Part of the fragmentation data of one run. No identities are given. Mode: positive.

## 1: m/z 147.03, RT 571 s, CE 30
peak_mz: [64.9282,72.0817,97.0084,112.1129,122.0198,123.9650,124.0154,142.0257,147.0313]
rel_int: [43,153,49,43,51,213,999,322,85]

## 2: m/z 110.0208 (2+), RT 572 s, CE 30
peak_mz: [76.5160,85.5210,86.0070,87.0047,87.5062,96.0100,97.0101,98.5125,113.9642,131.9745]
rel_int: [69,48,33,999,64,320,46,51,249,162]

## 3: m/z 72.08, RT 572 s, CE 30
peak_mz: [55.0551,56.0504,57.0581,72.0815]
rel_int: [664,23,211,999]

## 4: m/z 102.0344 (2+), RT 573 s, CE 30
peak_mz: [56.9658,58.5056,59.0614,60.0453,61.0405,61.0487,67.5107,76.5160,79.0186,88.0240,97.0292]
rel_int: [999,87,197,766,43,33,423,412,380,531,87]

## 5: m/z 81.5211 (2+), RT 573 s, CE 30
peak_mz: [50.6788,56.9657,72.0465,73.0688,105.7091,112.5201,118.7716]
rel_int: [796,999,732,726,839,750,773]

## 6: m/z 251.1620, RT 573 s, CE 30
peak_mz: [80.9485,187.9172,204.9574,251.1623]
rel_int: [17,15,15,999]

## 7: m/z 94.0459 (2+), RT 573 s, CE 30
peak_mz: [59.5219,68.5272,71.0298,71.5305,72.0287,80.0350,80.5357,81.0336,82.5378,91.5427,100.0249,118.0351]
rel_int: [134,107,999,135,112,628,90,55,87,30,36,31]

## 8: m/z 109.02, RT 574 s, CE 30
peak_mz: [86.0071,87.0049,96.0101]
rel_int: [83,999,271]

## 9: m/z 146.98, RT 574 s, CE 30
peak_mz: [64.9283,72.0817,97.0084,112.1127,122.0197,123.9649,124.0153,142.0260]
rel_int: [37,137,53,34,79,227,999,330]

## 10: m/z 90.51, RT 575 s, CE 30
peak_mz: [55.5387,56.9656,59.0627,62.9855,67.5110,76.5159,78.4457,84.1671]
rel_int: [118,999,124,106,120,221,124,116]

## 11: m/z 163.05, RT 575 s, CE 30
peak_mz: [80.9455,98.9561,100.0249,116.9665,118.0350,138.9859,139.9825,140.0298,140.9819,163.0461]
rel_int: [81,50,119,420,129,49,999,472,91,313]

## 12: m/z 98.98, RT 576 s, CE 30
peak_mz: [56.9655,57.0457,58.0294,76.8838,87.0433,93.8899]
rel_int: [67,999,39,36,32,38]

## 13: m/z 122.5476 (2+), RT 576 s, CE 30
peak_mz: [56.9658,58.5054,67.5106,70.0134,76.5159,79.0186,79.5205,88.0239,88.5257,90.5264,97.0291,99.5316]
rel_int: [345,44,164,60,137,594,30,999,48,35,106,53]

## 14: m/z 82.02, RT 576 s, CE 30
peak_mz: [56.9658,60.0452,73.0656,74.0610,74.0973,80.0353]
rel_int: [552,606,641,495,999,397]

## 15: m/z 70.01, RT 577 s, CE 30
peak_mz: [69.0455,69.2483,70.0293,70.0409,70.0660]
rel_int: [999,25,105,530,354]

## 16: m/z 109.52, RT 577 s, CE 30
peak_mz: [86.0071,87.0048,96.0101]
rel_int: [50,999,284]

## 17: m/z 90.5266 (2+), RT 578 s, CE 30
peak_mz: [56.9658,67.5107,72.0821,72.3928,76.5158,93.5849,180.9121]
rel_int: [999,195,205,180,375,185,195]

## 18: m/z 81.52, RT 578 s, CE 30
peak_mz: [53.8141,56.9658,59.0927,62.8438,71.2037,73.9790]
rel_int: [513,999,512,552,581,608]

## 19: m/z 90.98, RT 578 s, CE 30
peak_mz: [50.5821,54.1800,56.9658,59.2113,67.5107,76.5087,76.5159,78.3188,79.0184,85.5212]
rel_int: [176,180,999,161,244,159,644,161,189,201]

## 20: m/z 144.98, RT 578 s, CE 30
peak_mz: [62.9300,72.0816,81.0151,84.9605,90.0204,97.0083,121.9666,122.0197]
rel_int: [63,39,45,48,83,64,389,999]

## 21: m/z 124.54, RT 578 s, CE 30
peak_mz: [56.9658,58.9617,60.9586,72.0097,79.0550,80.0167,81.0152,83.0610,84.0451,88.0237,89.0218,90.0204,91.0110,99.0255]
rel_int: [58,67,392,46,38,72,635,35,36,48,124,999,33,139]

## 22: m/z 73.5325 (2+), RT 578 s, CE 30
peak_mz: [56.0505,56.0585,57.0345,57.0708,58.0615,79.2217,84.6347,87.5335,107.0495,108.1869]
rel_int: [999,386,621,109,70,50,55,52,51,52]

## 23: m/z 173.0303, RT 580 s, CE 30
peak_mz: [99.0041,107.9513,122.0199,125.9616,130.9668,132.0043,148.9775,149.9405,150.0150,173.0310]
rel_int: [52,34,364,81,64,70,319,33,999,42]

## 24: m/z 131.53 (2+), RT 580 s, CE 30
peak_mz: [56.9658,60.0454,76.5161,79.0188,85.5213,87.0050,87.5065,88.0051,88.0241,88.5211,89.0028,96.0103,97.0103,97.0293,98.0080,98.5129,99.5129,106.0155,108.5180,113.9645,115.9648,133.9753]
rel_int: [143,106,467,75,360,999,90,484,620,74,130,194,721,418,238,165,285,101,107,113,75,85]

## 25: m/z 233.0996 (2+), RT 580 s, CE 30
peak_mz: [55.0553,67.0550,69.0709,70.0741,81.0706,95.0863,98.9759,109.1021,113.0186,116.9867,122.0236,134.9973,135.1172,158.9964,177.0079,195.1385,201.0783,210.0835,225.0450,243.0540,261.0649,273.0655]
rel_int: [112,54,999,47,498,334,106,276,59,120,131,121,101,390,511,51,90,119,48,545,262,107]

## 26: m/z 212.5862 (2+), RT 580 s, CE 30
peak_mz: [53.3992,69.0709,81.0706,84.9606,84.9855,88.9534,92.1006,92.1057,94.0657,106.9638,107.0861,109.1023,116.9862,119.0608,143.9969,147.0893,147.9898,153.0910,158.9965,166.9880,177.0078,243.0542]
rel_int: [80,329,97,433,81,999,171,87,136,305,100,82,75,151,189,82,528,76,111,89,153,126]

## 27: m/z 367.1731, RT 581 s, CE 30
peak_mz: [59.0500,223.1317,367.1738]
rel_int: [72,47,999]

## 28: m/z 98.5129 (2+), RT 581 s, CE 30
peak_mz: [56.9658,57.0458,58.0297,87.0050,116.9953]
rel_int: [166,999,65,34,76]

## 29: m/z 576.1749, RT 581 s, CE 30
peak_mz: [154.1596,162.0560,175.0393,207.0665,208.0698,262.0776,281.1153,306.9434,571.3951]
rel_int: [33,37,448,999,66,30,35,38,35]

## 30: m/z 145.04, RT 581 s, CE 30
peak_mz: [62.9301,72.0818,81.0153,84.9608,90.0206,97.0086,121.9669,122.0199,145.0362]
rel_int: [64,73,45,40,82,78,356,999,51]

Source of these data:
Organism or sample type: Zea mays
Mass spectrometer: Thermo Q Exactive Orbitrap
Method: positive mode
Treatment: control temperature (normal day / normal night)
Material: Maize kernel
Time: 16 days after pollination
Sample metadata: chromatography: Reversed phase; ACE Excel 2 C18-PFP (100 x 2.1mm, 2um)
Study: 2014 Biotron Experiment Metabolites
